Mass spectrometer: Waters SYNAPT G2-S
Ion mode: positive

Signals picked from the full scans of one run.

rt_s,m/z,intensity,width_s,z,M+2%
151,223.096,1.4e3,5,-,-
151,313.157,4.8e2,6,-,-
151,293.135,4.0e2,30,-,-
151,337.162,3.2e2,18,-,-
152,107.049,3.4e3,5,-,-
152,255.065,3.3e3,4,-,-
152,157.122,3.2e3,3,-,-
152,148.039,2.9e3,4,-,-
152,179.034,2.4e3,4,-,-
152,315.144,1.9e3,4,-,-
152,156.066,1.8e3,5,-,-
152,123.044,1.8e3,4,-,-
152,139.112,1.7e3,3,-,-
152,166.123,1.6e3,3,-,-
152,197.115,1.4e3,4,-,-
152,431.097,1.2e3,4,-,-
152,287.092,1.1e3,5,-,-
152,227.071,1.1e3,3,-,-
152,153.018,1.0e3,5,-,-
152,155.106,8.4e2,4,-,-
152,279.134,8.0e2,5,-,-
152,372.237,6.0e2,7,-,-
152,282.131,5.3e2,6,-,-
152,323.197,5.0e2,6,-,-
152,128.071,4.1e2,19,-,-
152,110.060,3.8e2,11,-,-
152,250.108,3.3e2,16,-,-
153,220.097,3.2e3,6,-,-
153,242.139,2.7e3,5,1,-
153,385.146,1.6e3,8,-,-
153,150.091,1.6e3,10,-,-
153,192.102,1.2e3,5,-,-
153,183.102,1.1e3,4,-,-
153,151.039,1.1e3,4,-,-
153,307.164,9.3e2,6,-,-
153,214.144,8.3e2,4,-,-
153,196.133,5.8e2,12,-,-
153,134.060,5.7e2,5,-,-
153,280.097,5.0e2,31,-,-
153,224.093,4.8e2,8,-,-
153,246.075,4.1e2,14,-,-
154,178.086,2.0e3,12,-,-
154,337.211,1.3e3,4,-,-
154,231.102,6.2e2,6,-,-
154,313.162,6.0e2,9,-,-
154,520.182,4.0e2,4,-,-
154,240.160,3.5e2,8,-,-
156,226.144,6.5e3,4,1,-
156,202.123,5.0e3,4,-,-
156,174.091,2.5e3,12,1,-
156,180.139,1.8e3,5,-,-
156,277.107,1.6e3,4,-,-
156,259.097,1.6e3,4,1,-
156,191.071,1.2e3,4,-,-
156,225.111,1.1e3,4,-,-
156,170.082,7.4e2,6,-,-
156,173.082,5.3e2,9,-,-
156,316.121,4.0e2,15,-,-
157,190.123,4.5e3,14,1,-
157,246.114,1.5e3,4,-,-
157,216.139,9.7e2,3,-,-
157,286.109,8.4e2,4,-,-
157,271.150,4.5e2,7,-,-
157,254.103,3.7e2,17,-,-
157,217.106,3.5e2,11,-,-
158,270.080,4.9e3,15,-,-
158,410.180,1.6e3,4,-,-
158,186.091,1.4e3,3,-,-
158,130.050,7.7e2,5,-,-
158,267.120,5.1e2,12,-,-
158,311.148,4.5e2,8,-,-
158,439.290,3.7e2,7,-,-
159,371.132,4.1e3,3,1,-
159,188.071,3.8e3,4,-,-
159,160.076,2.1e3,4,-,-
159,118.065,1.6e3,4,-,-
159,173.117,1.5e3,3,-,-
159,146.060,1.5e3,4,-,-
159,130.065,1.3e3,8,-,-
159,132.081,1.0e3,12,-,-
159,532.644,9.5e2,4,-,-
159,144.081,6.3e2,6,-,-
159,188.107,6.3e2,10,-,-
159,329.160,6.0e2,8,-,-
159,218.121,5.1e2,6,-,-
159,292.155,3.9e2,7,-,-
160,123.117,4.2e3,4,-,-
160,244.154,4.0e3,4,1,-
160,266.137,4.0e3,4,-,-
160,242.139,3.0e3,4,-,-
160,169.123,2.4e3,4,-,-
160,221.129,2.1e3,3,-,-
160,151.112,1.8e3,6,-,-
160,175.148,1.1e3,9,-,-
160,235.133,1.1e3,10,-,-
160,385.147,9.8e2,5,1,-
160,120.081,4.1e2,23,-,-
160,209.154,3.9e2,12,-,-
160,261.148,3.2e2,40,-,-
161,226.144,5.8e3,5,-,-
